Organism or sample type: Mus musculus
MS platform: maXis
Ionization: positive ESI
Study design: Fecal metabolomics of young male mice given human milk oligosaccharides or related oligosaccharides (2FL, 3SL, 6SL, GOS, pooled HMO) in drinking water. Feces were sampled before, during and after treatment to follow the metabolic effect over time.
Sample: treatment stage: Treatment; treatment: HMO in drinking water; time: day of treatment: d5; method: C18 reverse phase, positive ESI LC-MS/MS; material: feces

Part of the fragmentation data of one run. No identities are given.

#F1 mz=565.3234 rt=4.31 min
strong (>30%): 493.2993 565.3168
medium (5-30%): 100.0753 120.0786 130.0692 176.0724 178.1360 213.1575 214.1606 216.0934 232.1451 234.0959 234.1498 259.1662 273.1962 274.2011 286.1739 309.1962 311.1762 325.0963 344.1704 563.3329

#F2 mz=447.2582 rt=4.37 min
strong (>30%): 375.2350 447.2567
medium (5-30%): 136.0627 148.0789 200.1126 376.2371 376.2855 445.2650
weak (<5%): 116.0686 137.1281 209.1322 242.1350 257.1585 369.1943 392.2729 394.2895 412.2983 415.2568

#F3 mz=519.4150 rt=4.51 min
strong (>30%): 278.1878 337.2521 519.4130
medium (5-30%): 126.0240 159.0795 172.1189 196.1226 209.1323 229.0656 234.1325 264.1294 275.1932 327.0187 346.1904 361.1703 451.2404 462.2646 464.2683 485.3886 501.3948 502.6514 517.3061

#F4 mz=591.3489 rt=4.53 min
strong (>30%): 278.1913
medium (5-30%): 233.1329 279.1940
weak (<5%): 117.0710

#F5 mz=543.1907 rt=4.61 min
strong (>30%): 140.1124 445.2275
medium (5-30%): 84.0460 116.0722 146.0569 233.1282 233.1505 253.1610 267.0289 278.1906 301.1779 321.1176 330.1286 371.2092 371.2542 407.0970 443.3183 491.3022 520.2247 525.1857 525.2215 541.2926

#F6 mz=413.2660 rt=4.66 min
strong (>30%): 413.2644
medium (5-30%): 81.0711 84.0813 85.0825 97.1034 110.9734 117.0629 127.0608 150.8892 160.0873 165.0731 174.1494 179.1137 218.1099 238.7582 245.1840 257.0883 282.2010 315.1711 317.1885 395.2882 411.2226

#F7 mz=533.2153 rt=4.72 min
strong (>30%): 142.9391
medium (5-30%): 144.9343 413.2678 414.2681 463.2295 531.3204 533.2149
weak (<5%): 160.9499 257.1330 355.2684 409.2253 417.2296 433.2562 435.2545

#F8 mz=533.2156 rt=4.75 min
strong (>30%): 142.9387
medium (5-30%): 121.0825 144.9374 156.0779 185.1283 247.1709 356.2648 413.2657 414.2675 415.2567 447.2356 483.2577 530.3499 531.2455 531.3339 531.3626 533.2175
weak (<5%): 180.1055 355.2646 368.2157 416.3243 466.2484

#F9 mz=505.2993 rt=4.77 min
strong (>30%): 433.2779 505.2990
medium (5-30%): 105.0688 107.0846 130.0631 145.1008 159.1179 175.1556 178.0829 181.1204 201.1613 202.1100 205.1211 313.2189 317.2025 355.2626 356.2653 409.1703 411.2481 429.2474 434.2774 447.2939

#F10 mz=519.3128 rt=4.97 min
strong (>30%): 447.2924 519.3120
medium (5-30%): 158.0862 197.1091 197.1275 200.1440 215.1173 227.1535 328.2005 448.2946
weak (<5%): 141.1377 389.2467 449.2955 517.3475

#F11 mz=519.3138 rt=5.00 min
strong (>30%): 447.2928 519.3135
medium (5-30%): 448.2960

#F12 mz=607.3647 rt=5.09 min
strong (>30%): 607.3660
medium (5-30%): 180.1017 181.1013 243.1460 343.1712 489.2888 535.3424 536.3499 545.2383
weak (<5%): 98.0637 120.0854 129.1028 192.1064 203.1555 243.9497 413.2617 414.2487 419.2607 420.7396 480.2755 491.2969 537.3501

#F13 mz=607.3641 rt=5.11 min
strong (>30%): 607.3653
medium (5-30%): 122.0686 351.1695 361.4120 401.2114 413.2621 451.2318 467.2399 489.2812 535.3472 536.3516
weak (<5%): 95.0633 149.1101 158.0915 167.0817 193.0859 201.1348 353.1060 398.8655 403.1807 540.0474 584.9521

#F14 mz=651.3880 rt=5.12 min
strong (>30%): 651.3928
medium (5-30%): 87.0578 161.1027 215.1402 240.1401 260.1383 263.0804 274.9020 333.6668 336.1990 348.1053 360.2527 375.1878 429.0211 443.2608 466.9919 492.7612 575.8140 579.3702 580.3755 608.1994 622.0346

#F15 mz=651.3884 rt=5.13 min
strong (>30%): 579.3705 651.3900
medium (5-30%): 95.0536 105.0729 110.0747 129.0991 152.0563 153.0950 192.1065 207.1061 228.1552 232.1694 290.7134 353.1957 361.1768 493.2599 519.7574 532.9792 567.2313 580.3669 589.3596 603.9611

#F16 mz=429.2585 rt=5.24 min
strong (>30%): 145.1019 356.2628 429.2583
medium (5-30%): 93.0696 95.0981 105.0668 107.0465 117.0695 133.1052 159.1157 175.1478 187.1490 221.1504 246.1500 247.1678 271.2065 331.2130 355.2629 389.2840 395.2940 413.2501 413.3120

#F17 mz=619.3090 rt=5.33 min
strong (>30%): 475.9923 477.9869 540.0046 558.0153
medium (5-30%): 125.9911 289.9441 290.0101 290.9262 309.9511 331.9528 351.9600 353.9542 393.9686 411.9798 413.9784 415.9729 455.9873 457.9837 476.2466 541.0062 549.3628 619.3095

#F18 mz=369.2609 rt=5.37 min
strong (>30%): 369.2607
medium (5-30%): 97.0584 109.0302 120.9811 121.1004 135.1173 157.1049 162.9651 169.0745 181.0559 212.9201 215.0615 243.9390 248.9368 254.9269 275.1592 276.9924 303.0576 323.3336 333.8884 355.2631 367.2441

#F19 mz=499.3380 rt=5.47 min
strong (>30%): 499.3377
medium (5-30%): 143.0906 148.0831 149.0950 177.1324 185.1056 187.0756 207.0962 261.1333 288.8860 352.0257 357.1278 357.2781 397.3028 400.8372 406.0320 407.2467 411.3329 427.3321 481.3301 496.3024 497.3350

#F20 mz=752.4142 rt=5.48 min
strong (>30%): 129.1033 130.0688 159.0923 173.1269 198.0866 199.1827 200.1038 201.1238 213.0713 226.1169 229.1212 231.0789 244.0924 266.1525 286.1400 315.1278 341.1216 376.2578 453.2310 457.1421 474.1618 523.3182

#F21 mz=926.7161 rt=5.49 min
strong (>30%): 926.7178
weak (<5%): 120.0822 129.1054 136.0744 173.1305 188.0666 201.1203 216.0966 221.1270 228.1643 231.0960 258.1115 277.1171 288.1388 425.1635 536.3027 541.2004 627.3381 696.3970 712.3939 715.8470 922.9972

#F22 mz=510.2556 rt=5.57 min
strong (>30%): 510.2567
medium (5-30%): 138.0548 138.9054 144.0791 173.1382 179.0844 262.1461 299.1320 301.1201 343.1786 350.8625 367.1996 412.3331 413.1977 414.2062 415.2650 421.8210 429.2259 431.2372 449.2550 489.3206 508.2854

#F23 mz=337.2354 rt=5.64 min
strong (>30%): 337.2343
medium (5-30%): 105.0704 119.0863 159.1112 211.1495 335.2283
weak (<5%): 91.0516 100.0263 139.0906 145.0711 173.0500 179.0910 181.1106 183.0676 202.7846 209.0489 211.7710 215.0857 249.0641 280.2142 291.0524 291.9043

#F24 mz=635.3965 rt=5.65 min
strong (>30%): 563.3738 635.3967
medium (5-30%): 564.3781
weak (<5%): 109.1008 565.3757

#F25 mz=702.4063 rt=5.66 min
strong (>30%): 333.1810
medium (5-30%): 229.1558 287.1754 334.1840 446.2648 474.2571 587.3427

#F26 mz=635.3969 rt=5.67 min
strong (>30%): 563.3752 635.3972
medium (5-30%): 564.3798
weak (<5%): 563.4653 565.3856

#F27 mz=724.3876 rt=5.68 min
strong (>30%): 364.2188 724.3895
medium (5-30%): 110.0704 129.1005 201.1263 229.1201 283.1379 320.1699 337.2372 365.2237 374.2073 375.2031 521.2732 523.2867 549.2641 550.2697 567.3140 611.3051 651.4360 680.3598 681.3653 682.3605

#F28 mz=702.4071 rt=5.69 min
strong (>30%): 333.1808
medium (5-30%): 229.1546 287.1767 334.1837 446.2631 474.2585

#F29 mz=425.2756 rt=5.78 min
strong (>30%): 425.2766
medium (5-30%): 93.0332 110.0622 143.0882 149.0173 164.1244 185.1372 201.1662 217.1773 228.1523 239.1793 279.1405 285.1039 290.9033 292.8982 301.2032 312.8321 318.2810 326.1313 327.2057 344.2106 368.8650

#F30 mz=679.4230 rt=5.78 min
strong (>30%): 679.4245
medium (5-30%): 110.0754 116.0692 129.0988 140.9631 147.1208 236.1422 300.1212 307.1620 321.1745 383.1581 405.2072 429.8327 433.2210 462.1925 485.8134 519.8027 525.7601 536.6572 570.9541 608.8712 641.3784

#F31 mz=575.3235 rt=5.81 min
strong (>30%): 271.1816 299.1761
medium (5-30%): 124.1137 150.1039 158.0974 172.1172 206.1030 229.1557 272.1865 279.0440 283.1469 284.1983 287.1517 300.1811 319.1876 321.0853 321.1851 323.1796 347.1783 412.2547 413.2661 434.6682

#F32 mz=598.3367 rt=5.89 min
strong (>30%): 162.0557 190.0507 208.0619 355.2643
medium (5-30%): 109.1028 129.1008 146.0579 159.0892 163.0607 191.0545 209.0630 210.0637 245.1561 273.1826 286.1378 356.2680
weak (<5%): 514.2239

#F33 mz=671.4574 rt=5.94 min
strong (>30%): 102.0586 131.0708 414.1766
medium (5-30%): 115.0775 120.0826 123.0019 133.0753 206.1958 219.1592 222.9127 275.1943 293.2099 301.1011 310.1935 454.7900 472.8651 474.2971 478.7321 482.2705 487.3085 555.7936 556.2555

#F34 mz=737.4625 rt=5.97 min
strong (>30%): 737.4623
medium (5-30%): 83.0597 84.0496 102.0786 113.0880 120.0791 217.1010 233.1677 243.1369 254.1515 299.1371 333.1802 345.2031 446.7664 474.2686 496.6918 557.2802 580.7043 621.5280 665.4463 666.4415 735.4296

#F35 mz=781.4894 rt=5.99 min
strong (>30%): 781.4903
medium (5-30%): 87.0541 104.0545 110.0726 129.1008 133.1028 199.0706 210.0763 227.1707 247.1396 299.2558 361.1701 371.1018 409.2629 454.1332 465.1892 477.4934 493.2731 538.2516 576.3820 626.4046 699.1799

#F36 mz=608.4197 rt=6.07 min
strong (>30%): 357.2789 449.2575
medium (5-30%): 135.1185 161.1328 195.1369 201.1648 221.1533 243.2113 247.1720 261.1847 339.2689 358.2814 413.2375 429.2305 431.2465 447.2415 448.2435 450.2582 465.2539 467.2680 468.2696
weak (<5%): 149.1336

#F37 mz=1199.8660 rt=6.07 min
strong (>30%): 415.2821
medium (5-30%): 413.2662 416.2852 417.2863 433.2910 807.5694 808.5750

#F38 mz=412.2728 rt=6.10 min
strong (>30%): 161.1313 189.1636 197.1340 215.1771 357.2796
medium (5-30%): 119.0870 133.0997 147.1198 148.1152 157.1007 163.1504 175.1465 187.1508 193.1233 221.1536 231.1739 233.1488 235.1695 247.1687 275.1978 285.1811 395.2355

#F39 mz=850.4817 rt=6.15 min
strong (>30%): 287.1734 315.1693 412.2272 480.2495 481.2507 549.3088
medium (5-30%): 86.1004 116.0697 166.0856 201.1230 227.1748 229.1548 231.0823 244.0954 271.1449 288.1763 357.2794 384.2267 428.2491 525.3015 593.3267 621.3355

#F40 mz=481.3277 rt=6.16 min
strong (>30%): 306.2747 437.2624 438.2637 481.3268
medium (5-30%): 87.0634 120.0849 136.0654 149.0925 158.1991 170.0706 175.1084 259.0750 271.1821 315.2419 350.1372 367.2556 397.2646 431.2588 455.2696 463.3302 473.2504 478.2946

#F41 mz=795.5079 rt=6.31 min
strong (>30%): 795.5031
medium (5-30%): 87.1023 110.0726 146.0641 226.1209 331.1478 357.1765 380.8306 452.2457 468.5135 527.1938 540.0148 540.9161 542.8504 544.5424 564.0493 592.7765 607.7482 612.3736 627.2220 676.1854 723.2643

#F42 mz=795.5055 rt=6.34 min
strong (>30%): 795.5012
medium (5-30%): 173.1290 212.1415 244.1361 281.1701 360.0941 477.4803 499.2294 518.3895 523.4667 543.0079 547.4735 557.7404 606.9252 615.4274 618.4543 619.8591 620.3524 622.0239 628.4263 674.7543 681.4478

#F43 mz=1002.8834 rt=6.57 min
strong (>30%): 229.1213 230.1505 231.0813 244.0914 248.1038 298.1025 315.1299 457.1433 474.1652 587.2473 587.2898
medium (5-30%): 129.1009 203.0894 243.1430 315.1820 359.1372 376.2539 474.2335 475.1626 523.3191 588.2451 700.3304

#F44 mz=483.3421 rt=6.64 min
strong (>30%): 483.3417
medium (5-30%): 95.0788 107.0486 155.0840 161.1582 196.0892 198.0930 228.1072 235.2206 250.1396 328.1341 329.2000 346.1571 373.1152 393.1603 402.0680 406.0561 427.2825 443.0474 446.1745 464.2892 481.3205

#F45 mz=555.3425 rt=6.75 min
strong (>30%): 555.3382
medium (5-30%): 105.0710 136.9374 138.8376 181.1095 191.1105 224.1167 240.9156 328.1271 330.1360 350.8259 388.9980 399.3145 419.7661 423.2230 446.0530 453.2878 462.8128 507.3019 516.2784 519.3361 522.3171

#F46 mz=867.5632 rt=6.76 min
strong (>30%): 867.5634
medium (5-30%): 86.0978
weak (<5%): 120.0675 143.1168 155.0395 161.0952 167.0536 169.0999 214.0899 231.0804 266.1527 275.0934 363.2286 368.2469 413.2100 431.2354 474.1618 557.2386 596.3884 767.0479 796.5414 865.5433

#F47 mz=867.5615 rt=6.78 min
strong (>30%): 867.5651
weak (<5%): 129.0653 132.0774 190.1223 221.0795 225.1028 248.1064 425.2701 439.3729 500.7188 537.7816 559.3804 581.7784 636.2599 640.4036 675.3434 738.6954 783.4034 790.3349 795.5403 796.5419 866.0455

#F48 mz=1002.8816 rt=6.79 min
strong (>30%): 129.1012 231.0800 244.0915 359.1384 456.1588 474.1663 475.1789 559.2513 587.2469 1002.8918
medium (5-30%): 200.1061 203.0883 213.0674 232.0852 298.1026 315.1292 329.1987 341.1238 457.1432 476.1627 542.2950 1000.6489

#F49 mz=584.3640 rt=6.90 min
strong (>30%): 548.3511 548.8511 584.3624
medium (5-30%): 142.9314 189.1287 214.0494 230.1179 244.2109 257.9724 273.1417 339.1985 343.1385 355.2634 361.8698 402.8340 420.2917 450.0211 455.9912 505.0835 547.3625 549.0756 549.3573

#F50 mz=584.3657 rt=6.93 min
strong (>30%): 548.3536 584.3648
medium (5-30%): 173.0992 189.0822 216.0978 231.1106 322.3943 351.9214 366.2925 366.8711 383.2401 395.9688 411.2443 430.4844 433.9354 449.8059 470.8059 508.0857 548.8544 549.3538 549.8581 558.0151

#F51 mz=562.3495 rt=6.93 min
strong (>30%): 526.3417 526.8364 562.3500
medium (5-30%): 100.9950 117.0910 119.0936 131.0688 137.8695 174.0945 202.1031 220.9355 250.0580 268.1216 278.1352 288.1568 303.1547 313.1313 335.1273 336.1215 463.8183 520.3290 559.3358

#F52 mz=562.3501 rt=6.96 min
strong (>30%): 526.3373 562.3488
medium (5-30%): 109.1071 115.0734 116.0693 131.0923 155.0890 159.9643 163.1835 281.0437 310.0362 312.1224 336.1883 339.8835 353.2390 372.7314 418.2360 429.2987 444.0734 508.3321 526.8390 527.3383

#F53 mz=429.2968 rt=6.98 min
strong (>30%): 429.2957
medium (5-30%): 111.1180 202.1313 261.0402 324.3273 369.2433 371.2936
weak (<5%): 73.0192 136.0664 144.1031 146.9617 157.0959 189.1533 197.0118 205.0245 223.1683 283.8970 303.1477 329.1686 341.3033 355.3345 383.2595

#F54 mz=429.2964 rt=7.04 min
strong (>30%): 324.3255 325.3315 429.2963
medium (5-30%): 85.1046 135.1150 165.0912 175.1532 179.1884 187.0458 189.1725 223.1297 241.1450 281.9142 292.9380 310.8699 321.8841 323.3552 326.3309 331.3905 331.9118 391.8418 427.2821

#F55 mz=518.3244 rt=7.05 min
strong (>30%): 518.3249
medium (5-30%): 103.0381 104.0566 135.1035 152.9501 175.0401 194.0984 225.0522 249.1127 303.2309 317.2116 321.2567 327.1879 335.8676 348.1872 379.3776 392.8302 429.1450 433.0910 437.1632 462.9154 482.3293

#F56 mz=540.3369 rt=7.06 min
strong (>30%): 540.3358
medium (5-30%): 135.0873 191.0720 229.0812 270.1862 293.1762 301.1375 303.8994 307.2249 350.0332 359.2877 366.9587 395.9648 404.2157 409.6696 414.8159 419.2343 497.3636 497.3993 504.8109 511.7488 511.8478

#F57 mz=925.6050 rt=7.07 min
strong (>30%): 301.1412 302.1457 925.6083
medium (5-30%): 163.0033 208.0959 303.1518 320.1495 356.2157 422.9041 430.3442 467.2154 498.3020 581.0501 596.7963 644.0079 649.7751 649.9879 676.2947 691.8669 853.5684 922.0164 923.0205

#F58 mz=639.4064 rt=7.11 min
strong (>30%): 639.4072
medium (5-30%): 339.2229 375.2034 375.2405 553.3002 600.3798 607.3911 635.8976 636.4073
weak (<5%): 175.1321 201.1659 223.9233 224.0720 259.1326 311.1539 355.1896 382.3610 418.1831 430.2287 520.0614 523.4443 602.3747

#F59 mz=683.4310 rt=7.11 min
strong (>30%): 683.4309
weak (<5%): 87.0430 101.0610 171.1119 183.1134 188.0803 194.0817 200.9263 246.1470 287.1486 346.3422 431.2189 445.8052 480.9491 502.8297 508.0274 510.7823 577.7769 579.7425 644.9092 679.4286 679.9177

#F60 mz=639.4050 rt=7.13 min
strong (>30%): 639.4070
medium (5-30%): 131.0786 606.8813 636.3984 636.9156
weak (<5%): 106.0452 111.0452 196.0280 243.1248 291.1917 292.9005 335.1758 339.2158 341.2372 404.9674 412.6969 433.3351 454.0743 529.2046 554.2861 600.8944 606.3627
